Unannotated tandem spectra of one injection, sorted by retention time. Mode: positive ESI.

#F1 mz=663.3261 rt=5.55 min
mz | intensity
663.3340 | 1.00
661.3898 | 0.33
349.1974 | 0.23
661.4270 | 0.16
365.1352 | 0.15
337.1000 | 0.12
355.2025 | 0.12
659.3838 | 0.12
107.0892 | 0.12
625.3401 | 0.12
227.1262 | 0.11
548.9969 | 0.11
274.1545 | 0.10
185.0917 | 0.10

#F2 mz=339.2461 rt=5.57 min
mz | intensity
337.1035 | 1.00
337.2700 | 0.10
337.2390 | 0.06
163.0717 | 0.05
337.2031 | 0.04
139.1115 | 0.03
163.1142 | 0.03
288.1107 | 0.03
239.1673 | 0.03
240.2446 | 0.03
240.2724 | 0.03
293.2096 | 0.03
149.1368 | 0.03
165.1263 | 0.03

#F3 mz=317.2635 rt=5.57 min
mz | intensity
149.0596 | 1.00
105.0334 | 0.38
150.0646 | 0.24
281.2470 | 0.10
253.2516 | 0.08
149.1335 | 0.07
179.1404 | 0.07
111.1198 | 0.07
141.1265 | 0.07
193.1237 | 0.06
263.2361 | 0.06
167.1405 | 0.06
297.3028 | 0.06
245.2247 | 0.06

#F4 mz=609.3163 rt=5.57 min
mz | intensity
609.3210 | 1.00
607.3466 | 0.16
607.3932 | 0.11
337.1036 | 0.10
293.2169 | 0.08
328.2005 | 0.07
278.9817 | 0.07
223.0958 | 0.07
595.3696 | 0.07
95.0501 | 0.06
181.1209 | 0.06
564.5526 | 0.06
117.0696 | 0.06
133.0998 | 0.06

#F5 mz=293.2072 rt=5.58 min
mz | intensity
293.2099 | 1.00
223.1311 | 0.49
277.2149 | 0.23
275.1981 | 0.16
107.0845 | 0.13
125.0996 | 0.12
159.1160 | 0.11
163.1121 | 0.11
205.1184 | 0.11
149.0943 | 0.10
277.1748 | 0.09
151.1100 | 0.08
95.0496 | 0.08
291.1559 | 0.07

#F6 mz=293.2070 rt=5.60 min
mz | intensity
293.2104 | 1.00
151.1107 | 0.54
177.1281 | 0.10
275.1983 | 0.09
141.0901 | 0.08
152.1157 | 0.08
133.1025 | 0.07
257.1895 | 0.06
117.0712 | 0.05
229.1965 | 0.05
139.1104 | 0.04
135.1167 | 0.04
223.1294 | 0.04
277.2145 | 0.04

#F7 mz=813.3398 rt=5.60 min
mz | intensity
813.3508 | 1.00
251.1814 | 0.15
145.1017 | 0.11
195.1140 | 0.08
181.0969 | 0.07
131.0860 | 0.07
514.2532 | 0.07
625.3653 | 0.07
809.3955 | 0.07
141.0681 | 0.06
432.2437 | 0.06
609.3932 | 0.06
209.1362 | 0.06
431.2445 | 0.06

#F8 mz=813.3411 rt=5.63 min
mz | intensity
813.3517 | 1.00
141.0705 | 0.15
136.0806 | 0.14
147.1163 | 0.14
195.1132 | 0.13
182.1096 | 0.11
91.0555 | 0.11
508.8046 | 0.11
312.2068 | 0.10
109.0671 | 0.10
455.7758 | 0.10
461.2505 | 0.10
550.3159 | 0.10
128.0678 | 0.09

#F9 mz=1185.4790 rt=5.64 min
mz | intensity
1185.4888 | 1.00
1125.4678 | 0.25
1065.4445 | 0.23
885.3880 | 0.20
1005.4329 | 0.17
825.3704 | 0.15
563.2968 | 0.14
945.4123 | 0.14
504.2799 | 0.14
705.3275 | 0.13
1066.4473 | 0.13
1181.5432 | 0.12
765.3414 | 0.10
121.0677 | 0.10

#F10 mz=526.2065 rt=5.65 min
mz | intensity
526.2120 | 1.00
473.3612 | 0.19
523.3239 | 0.17
295.1863 | 0.16
335.2214 | 0.14
135.1143 | 0.14
123.0864 | 0.13
193.1237 | 0.13
457.3731 | 0.13
107.0825 | 0.12
139.1114 | 0.12
194.1695 | 0.12
195.0070 | 0.12
271.1703 | 0.12

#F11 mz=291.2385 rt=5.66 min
mz | intensity
141.1023 | 1.00
135.1182 | 0.42
142.1042 | 0.39
175.1480 | 0.37
248.2338 | 0.37
149.1306 | 0.34
231.2089 | 0.33
105.0674 | 0.32
128.1488 | 0.24
157.0696 | 0.23
95.0869 | 0.23
119.0830 | 0.23
147.0801 | 0.23
121.1049 | 0.22

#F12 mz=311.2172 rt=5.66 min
mz | intensity
293.2101 | 1.00
294.2111 | 0.23
133.1021 | 0.17
291.2152 | 0.13
248.2221 | 0.12
301.1700 | 0.12
265.2168 | 0.11
165.1124 | 0.10
105.0340 | 0.10
212.0930 | 0.10
223.0957 | 0.10
149.0580 | 0.10
197.0585 | 0.10
267.2265 | 0.10

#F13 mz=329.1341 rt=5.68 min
mz | intensity
149.0590 | 1.00
163.0751 | 0.58
105.0324 | 0.37
119.0486 | 0.33
164.0794 | 0.15
285.2762 | 0.09
267.2688 | 0.07
129.0777 | 0.07
327.1999 | 0.07
293.2081 | 0.07
120.0570 | 0.06
276.1133 | 0.06
181.1182 | 0.06
326.2332 | 0.06

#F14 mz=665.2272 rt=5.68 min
mz | intensity
351.1192 | 1.00
337.1044 | 0.72
352.1238 | 0.30
338.1083 | 0.14
661.4125 | 0.11
663.3360 | 0.11
663.4104 | 0.10
353.1292 | 0.08
336.1903 | 0.08
353.0745 | 0.08
407.2156 | 0.08
365.1379 | 0.07
536.9749 | 0.07
271.0851 | 0.07

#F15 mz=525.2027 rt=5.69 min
mz | intensity
525.2081 | 1.00
469.3313 | 0.12
157.1319 | 0.10
306.0963 | 0.10
470.2306 | 0.10
105.0681 | 0.10
122.0651 | 0.10
342.1658 | 0.10
239.1211 | 0.09
390.1076 | 0.09
125.0929 | 0.09
141.1235 | 0.09
181.0540 | 0.09
365.1254 | 0.09

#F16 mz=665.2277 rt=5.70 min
mz | intensity
351.1196 | 1.00
337.1026 | 0.51
352.1214 | 0.20
338.1065 | 0.18
353.1236 | 0.06
663.3732 | 0.04
337.2336 | 0.03
663.3373 | 0.03
351.1868 | 0.03
662.3902 | 0.03
561.6557 | 0.03
457.6877 | 0.03
209.1236 | 0.02
591.6931 | 0.02

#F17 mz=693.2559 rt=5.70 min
mz | intensity
365.1346 | 1.00
351.1203 | 0.57
366.1391 | 0.39
352.1211 | 0.25
691.4415 | 0.07
691.3823 | 0.06
647.3548 | 0.05
503.3276 | 0.05
337.1007 | 0.05
310.2040 | 0.05
367.1387 | 0.04
489.1098 | 0.04
133.0837 | 0.04
437.1709 | 0.04

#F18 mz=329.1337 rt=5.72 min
mz | intensity
149.0599 | 1.00
119.0489 | 0.52
163.0741 | 0.49
105.0331 | 0.42
91.0521 | 0.20
164.0793 | 0.15
150.0657 | 0.10
286.2854 | 0.09
125.0951 | 0.08
155.1049 | 0.08
275.1981 | 0.07
327.2660 | 0.07
291.1898 | 0.07
181.0834 | 0.06

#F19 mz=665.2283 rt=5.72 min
mz | intensity
351.1186 | 1.00
337.1025 | 0.57
352.1214 | 0.26
338.1075 | 0.19
227.1226 | 0.09
339.1107 | 0.07
663.3530 | 0.07
649.3978 | 0.06
147.1212 | 0.06
385.6986 | 0.06
167.0633 | 0.06
317.1760 | 0.06
450.2072 | 0.06
237.1532 | 0.05

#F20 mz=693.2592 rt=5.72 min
mz | intensity
365.1355 | 1.00
351.1172 | 0.44
352.1220 | 0.25
366.1425 | 0.21
691.3765 | 0.19
381.1111 | 0.11
676.4321 | 0.10
179.1037 | 0.10
612.8679 | 0.10
131.0890 | 0.09
475.2796 | 0.09
522.2609 | 0.09
125.0973 | 0.09
149.0567 | 0.09

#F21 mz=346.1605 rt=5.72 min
mz | intensity
163.0752 | 1.00
149.0608 | 0.42
164.0775 | 0.31
119.0493 | 0.30
105.0343 | 0.21
120.0504 | 0.16
199.0703 | 0.10
250.0338 | 0.09
274.2696 | 0.09
327.2502 | 0.09
262.1162 | 0.09
106.0365 | 0.09
148.0728 | 0.09
278.0923 | 0.09

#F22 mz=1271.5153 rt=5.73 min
mz | intensity
1271.5305 | 1.00
1091.4751 | 0.29
1211.5054 | 0.20
1151.4905 | 0.15
1092.4565 | 0.15
1031.4319 | 0.13
1152.4946 | 0.13
972.4179 | 0.11
1267.5754 | 0.10
912.4150 | 0.08
1213.5143 | 0.08
971.4212 | 0.08
1212.5090 | 0.08
1269.5656 | 0.08

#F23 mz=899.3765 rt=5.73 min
mz | intensity
899.3891 | 1.00
277.1942 | 0.20
599.2754 | 0.15
127.0752 | 0.09
337.2136 | 0.09
479.2407 | 0.09
205.1002 | 0.08
235.1464 | 0.08
419.2211 | 0.08
338.2224 | 0.08
117.0684 | 0.07
659.3065 | 0.07
895.4338 | 0.07
183.1143 | 0.06

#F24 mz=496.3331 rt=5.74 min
mz | intensity
184.0726 | 1.00
496.3399 | 0.44
124.9982 | 0.25
239.2348 | 0.15
461.3240 | 0.13
340.1205 | 0.11
494.2235 | 0.11
97.0609 | 0.10
347.1745 | 0.10
399.1796 | 0.10
175.1112 | 0.10
221.1608 | 0.10
99.9894 | 0.10
198.1443 | 0.10

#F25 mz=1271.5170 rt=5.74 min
mz | intensity
1271.5300 | 1.00
1211.5101 | 0.29
1151.4906 | 0.27
1091.4633 | 0.24
971.4270 | 0.22
911.4044 | 0.14
1267.5870 | 0.14
195.1167 | 0.14
1031.4468 | 0.14
1152.4961 | 0.12
1153.5107 | 0.12
1212.5084 | 0.12
1092.4662 | 0.11
1213.5447 | 0.10

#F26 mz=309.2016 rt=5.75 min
mz | intensity
193.1209 | 1.00
194.1227 | 0.13
123.0439 | 0.12
107.0850 | 0.12
125.0950 | 0.11
275.1951 | 0.11
307.1829 | 0.11
292.2084 | 0.08
293.2120 | 0.08
239.1795 | 0.08
121.1054 | 0.07
289.2760 | 0.07
91.0555 | 0.07
273.1940 | 0.07

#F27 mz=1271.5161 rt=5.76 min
mz | intensity
1271.5277 | 1.00
1211.5035 | 0.34
1152.4901 | 0.30
1091.4691 | 0.22
1151.4817 | 0.20
1092.4764 | 0.18
912.4127 | 0.16
1032.4543 | 0.15
1212.5137 | 0.14
1031.4491 | 0.14
1213.5226 | 0.13
589.3005 | 0.13
1268.5782 | 0.11
143.0858 | 0.10

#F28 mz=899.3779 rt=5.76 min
mz | intensity
899.3877 | 1.00
659.2917 | 0.08
278.1920 | 0.08
249.1683 | 0.07
495.2759 | 0.07
555.2706 | 0.07
561.3467 | 0.06
818.4109 | 0.06
208.1420 | 0.06
91.0593 | 0.06
379.2017 | 0.06
639.3267 | 0.06
120.0896 | 0.06
337.2097 | 0.06

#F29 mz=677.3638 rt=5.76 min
mz | intensity
365.1352 | 1.00
337.1031 | 0.65
366.1370 | 0.27
677.3710 | 0.25
675.3885 | 0.06
105.0324 | 0.06
338.1097 | 0.06
515.3299 | 0.05
464.2570 | 0.05
639.3849 | 0.04
659.4362 | 0.04
333.2134 | 0.04
318.1894 | 0.04
359.2220 | 0.04

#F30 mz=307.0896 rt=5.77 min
mz | intensity
291.1927 | 1.00
292.1992 | 0.30
163.0737 | 0.27
153.0918 | 0.20
125.0966 | 0.18
165.0902 | 0.17
245.1893 | 0.17
171.1006 | 0.16
263.2012 | 0.14
273.1893 | 0.13
105.0313 | 0.12
177.1253 | 0.12
193.1192 | 0.11
135.0796 | 0.11

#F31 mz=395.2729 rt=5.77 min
mz | intensity
395.2769 | 1.00
393.2453 | 0.28
289.1342 | 0.22
277.2245 | 0.21
339.2083 | 0.21
143.1050 | 0.20
205.0559 | 0.20
205.1983 | 0.20
262.1324 | 0.20
272.2420 | 0.20
305.2240 | 0.20
310.1411 | 0.20
353.1793 | 0.20
217.1376 | 0.19

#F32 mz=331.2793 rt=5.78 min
mz | intensity
149.0588 | 1.00
105.0333 | 0.29
150.0608 | 0.13
106.0372 | 0.03
259.2366 | 0.03
160.9984 | 0.03
182.1069 | 0.03
205.1271 | 0.03
223.0691 | 0.03
119.9264 | 0.03
248.8000 | 0.03
215.0597 | 0.03
219.2079 | 0.03
248.0949 | 0.03

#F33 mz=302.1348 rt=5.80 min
mz | intensity
163.0748 | 1.00
105.0330 | 0.24
164.0768 | 0.16
106.0377 | 0.03
285.2831 | 0.02
151.1588 | 0.02
267.1584 | 0.02
129.0710 | 0.02
215.8622 | 0.02
251.0189 | 0.02
252.1478 | 0.02
107.0398 | 0.02
163.1017 | 0.02
223.2027 | 0.02

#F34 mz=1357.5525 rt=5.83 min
mz | intensity
1357.5610 | 1.00
1237.5288 | 0.46
1297.5430 | 0.39
1177.5010 | 0.30
1238.5239 | 0.25
1178.5088 | 0.21
1298.5588 | 0.18
1299.5511 | 0.16
496.2911 | 0.15
1353.6229 | 0.13
266.1552 | 0.12
817.3674 | 0.12
351.2069 | 0.12
1117.4741 | 0.11

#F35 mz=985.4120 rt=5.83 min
mz | intensity
985.4237 | 1.00
225.1644 | 0.13
142.0760 | 0.11
304.2055 | 0.11
363.2313 | 0.10
364.2343 | 0.09
275.1774 | 0.09
496.3284 | 0.09
505.2888 | 0.08
639.3759 | 0.08
904.4220 | 0.08
261.1676 | 0.07
505.2555 | 0.07
983.4691 | 0.07

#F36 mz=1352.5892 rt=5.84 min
mz | intensity
1237.5194 | 1.00
1117.4753 | 0.93
997.4372 | 0.70
95.0521 | 0.63
223.1492 | 0.54
1297.5439 | 0.54
615.3260 | 0.53
337.1900 | 0.49
616.3381 | 0.47
247.1478 | 0.43
205.0958 | 0.42
261.1620 | 0.41
311.1804 | 0.41
155.0827 | 0.40

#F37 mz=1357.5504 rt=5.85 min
mz | intensity
1357.5699 | 1.00
1297.5455 | 0.41
1237.5289 | 0.24
1238.5219 | 0.23
1299.5541 | 0.21
1298.5403 | 0.19
1117.4795 | 0.19
1300.5331 | 0.14
997.4415 | 0.11
1177.4965 | 0.11
1178.5043 | 0.10
1300.5809 | 0.10
1353.6095 | 0.10
1118.4938 | 0.09

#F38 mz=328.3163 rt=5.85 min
mz | intensity
310.3091 | 1.00
311.3106 | 0.34
285.2770 | 0.10
280.2982 | 0.09
239.2327 | 0.08
265.2538 | 0.08
109.1004 | 0.06
303.2879 | 0.05
292.2968 | 0.05
105.0356 | 0.04
312.3131 | 0.04
261.1034 | 0.04
143.1040 | 0.03
259.1346 | 0.03

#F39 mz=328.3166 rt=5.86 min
mz | intensity
310.3089 | 1.00
311.3141 | 0.20
280.2955 | 0.13
149.0594 | 0.11
265.2527 | 0.07
293.2083 | 0.07
292.2991 | 0.06
105.0310 | 0.05
227.1198 | 0.04
153.0542 | 0.04
312.3158 | 0.04
183.1145 | 0.03
285.2781 | 0.03
306.1209 | 0.03

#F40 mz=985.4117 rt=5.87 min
mz | intensity
626.3004 | 1.00
171.1145 | 0.98
303.2100 | 0.96
145.1002 | 0.90
179.1145 | 0.88
195.1127 | 0.88
197.1299 | 0.84
364.2312 | 0.80
107.0460 | 0.78
129.0719 | 0.78
181.0991 | 0.78
236.1546 | 0.76
505.2626 | 0.76
205.1003 | 0.72

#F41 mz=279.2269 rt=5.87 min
mz | intensity
279.2305 | 1.00
137.1332 | 0.63
123.1160 | 0.57
95.0858 | 0.40
109.1002 | 0.37
173.1341 | 0.37
209.1512 | 0.23
261.2245 | 0.19
105.0356 | 0.17
151.1476 | 0.17
121.1007 | 0.16
149.1320 | 0.16
135.1164 | 0.15
107.0851 | 0.15

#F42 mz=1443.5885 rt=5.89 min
mz | intensity
1443.6036 | 1.00
1383.5785 | 0.57
1323.5635 | 0.23
1384.5909 | 0.21
1324.5649 | 0.19
1385.6163 | 0.14
1325.5697 | 0.13
1204.5277 | 0.11
1265.5803 | 0.11
1264.5328 | 0.11
280.1784 | 0.10
165.0832 | 0.10
259.1392 | 0.10
964.4124 | 0.10

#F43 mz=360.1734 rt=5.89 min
mz | intensity
163.0750 | 1.00
105.0331 | 0.44
164.0786 | 0.13
106.0364 | 0.04
165.0807 | 0.01

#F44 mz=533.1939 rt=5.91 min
mz | intensity
362.1270 | 1.00
503.1371 | 0.23
105.0330 | 0.14
163.0753 | 0.11
363.1299 | 0.07
504.1407 | 0.07
364.1214 | 0.02
399.1131 | 0.02
197.0124 | 0.02
521.1450 | 0.02
341.0679 | 0.01
359.0826 | 0.01
179.0006 | 0.01
381.1012 | 0.01

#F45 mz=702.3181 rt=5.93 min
mz | intensity
365.1355 | 1.00
163.0748 | 0.49
343.1528 | 0.25
105.0330 | 0.22
164.0778 | 0.05
344.1577 | 0.05
360.1788 | 0.02
106.0366 | 0.01
366.1408 | 0.01

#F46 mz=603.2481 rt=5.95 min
mz | intensity
365.1333 | 1.00
261.1091 | 0.80
366.1370 | 0.32
601.3760 | 0.18
337.1032 | 0.17
112.0839 | 0.16
262.1128 | 0.16
601.4445 | 0.12
362.6805 | 0.10
470.7744 | 0.10
601.3420 | 0.10
133.0999 | 0.10
263.1153 | 0.10
563.1934 | 0.10

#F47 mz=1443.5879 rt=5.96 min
mz | intensity
1443.5986 | 1.00
1383.5933 | 0.41
1324.5588 | 0.28
1385.6003 | 0.24
1439.6571 | 0.18
1264.5359 | 0.18
1263.5366 | 0.16
209.1329 | 0.16
1323.5542 | 0.16
1203.5109 | 0.13
1438.6394 | 0.12
135.0751 | 0.12
1083.4669 | 0.12
220.1214 | 0.11

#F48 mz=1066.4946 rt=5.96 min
mz | intensity
1066.5096 | 1.00
711.3280 | 0.39
247.1479 | 0.38
990.4630 | 0.38
389.2460 | 0.32
141.0676 | 0.29
193.0966 | 0.29
831.3766 | 0.29
771.3546 | 0.27
155.0862 | 0.26
329.2268 | 0.26
171.1160 | 0.25
197.1284 | 0.25
228.1486 | 0.25

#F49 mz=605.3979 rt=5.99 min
mz | intensity
365.1351 | 1.00
337.1021 | 0.63
261.1074 | 0.52
605.4057 | 0.30
596.8860 | 0.23
603.4111 | 0.20
338.1070 | 0.19
366.1344 | 0.19
277.2244 | 0.16
262.1121 | 0.16
283.1747 | 0.13
569.3453 | 0.13
603.2640 | 0.13
309.1894 | 0.12

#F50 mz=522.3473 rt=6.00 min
mz | intensity
522.3530 | 1.00
184.0730 | 0.23
104.1060 | 0.16
124.9986 | 0.08
504.3482 | 0.07
304.1931 | 0.07
511.3199 | 0.05
519.8252 | 0.05
519.3356 | 0.05
520.3303 | 0.05
111.0757 | 0.04
295.0650 | 0.04
232.1329 | 0.04
275.2022 | 0.04

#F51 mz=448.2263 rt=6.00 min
mz | intensity
163.0750 | 1.00
105.0326 | 0.71
149.0596 | 0.67
164.0777 | 0.15
221.1398 | 0.12
295.0668 | 0.09
133.0823 | 0.07
181.0915 | 0.06
383.1843 | 0.05
183.0982 | 0.05
427.3582 | 0.05
243.1481 | 0.05
255.2129 | 0.05
346.2471 | 0.05

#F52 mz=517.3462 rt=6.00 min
mz | intensity
517.3495 | 1.00
508.8419 | 0.40
509.8484 | 0.31
233.1858 | 0.21
121.0633 | 0.17
486.8217 | 0.13
499.3254 | 0.13
133.0861 | 0.13
277.2121 | 0.13
514.3101 | 0.12
124.0832 | 0.11
184.0707 | 0.10
105.0355 | 0.10
177.1101 | 0.10

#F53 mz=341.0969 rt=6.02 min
mz | intensity
163.0744 | 1.00
105.0334 | 0.72
149.0582 | 0.11
164.0784 | 0.10
339.1078 | 0.08
339.2447 | 0.07
195.1347 | 0.04
270.1432 | 0.04
135.1143 | 0.04
113.0583 | 0.03
240.2353 | 0.03
106.0485 | 0.03
138.0558 | 0.03
280.2654 | 0.03

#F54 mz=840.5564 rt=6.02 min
mz | intensity
840.5625 | 1.00
233.1883 | 0.08
147.0789 | 0.07
823.5356 | 0.06
611.3152 | 0.06
254.9969 | 0.05
163.1091 | 0.05
203.1414 | 0.05
293.1607 | 0.05
121.0661 | 0.05
498.7020 | 0.05
824.5492 | 0.05
105.0640 | 0.04
253.0735 | 0.04

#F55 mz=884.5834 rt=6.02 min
mz | intensity
884.5918 | 1.00
107.0850 | 0.19
571.3165 | 0.16
540.3207 | 0.14
243.0414 | 0.14
867.5775 | 0.13
671.3014 | 0.12
428.1064 | 0.11
396.1150 | 0.11
437.2540 | 0.11
539.3168 | 0.10
121.1005 | 0.10
233.1886 | 0.10
92.0561 | 0.09

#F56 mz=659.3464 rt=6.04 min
mz | intensity
365.1350 | 1.00
163.0755 | 0.21
366.1378 | 0.17
317.2025 | 0.10
362.1258 | 0.09
105.0346 | 0.05
149.0948 | 0.05
344.1524 | 0.04
356.1484 | 0.04
185.0971 | 0.04
221.0645 | 0.04
224.1393 | 0.04
275.1759 | 0.04
276.1662 | 0.04

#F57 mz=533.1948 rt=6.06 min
mz | intensity
362.1274 | 1.00
503.1376 | 0.18
105.0332 | 0.16
163.0751 | 0.10
363.1299 | 0.10
399.1109 | 0.09
381.1003 | 0.06
504.1410 | 0.05
521.1461 | 0.03
364.1234 | 0.02
301.1082 | 0.02
382.1022 | 0.02
400.1141 | 0.02
522.1526 | 0.02

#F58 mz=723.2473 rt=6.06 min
mz | intensity
381.1093 | 1.00
382.1115 | 0.31
383.1093 | 0.13
379.1498 | 0.03
163.0750 | 0.02
184.0736 | 0.02
289.1824 | 0.02
291.1910 | 0.02
227.1273 | 0.02
384.1154 | 0.02
550.2759 | 0.02
701.4581 | 0.02
707.4166 | 0.01
721.4579 | 0.01

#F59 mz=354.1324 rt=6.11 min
mz | intensity
354.1370 | 1.00
105.0336 | 0.24
163.0766 | 0.16
149.0591 | 0.13
164.0772 | 0.11
293.1183 | 0.10
332.1635 | 0.09
303.0760 | 0.07
253.0863 | 0.07
237.0811 | 0.07
169.0324 | 0.06
226.0692 | 0.06
106.0343 | 0.06
177.0874 | 0.06

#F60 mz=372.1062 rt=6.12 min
mz | intensity
370.1134 | 1.00
163.0741 | 0.89
105.0329 | 0.72
372.1102 | 0.36
164.0753 | 0.15
106.0354 | 0.14
353.2645 | 0.10
293.0307 | 0.08
253.0186 | 0.07
165.0829 | 0.07
135.1121 | 0.06
255.0241 | 0.06
299.0397 | 0.05
370.2617 | 0.04

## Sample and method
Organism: Homo sapiens
Acquired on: maXis
Sample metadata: material: skin swab
Study: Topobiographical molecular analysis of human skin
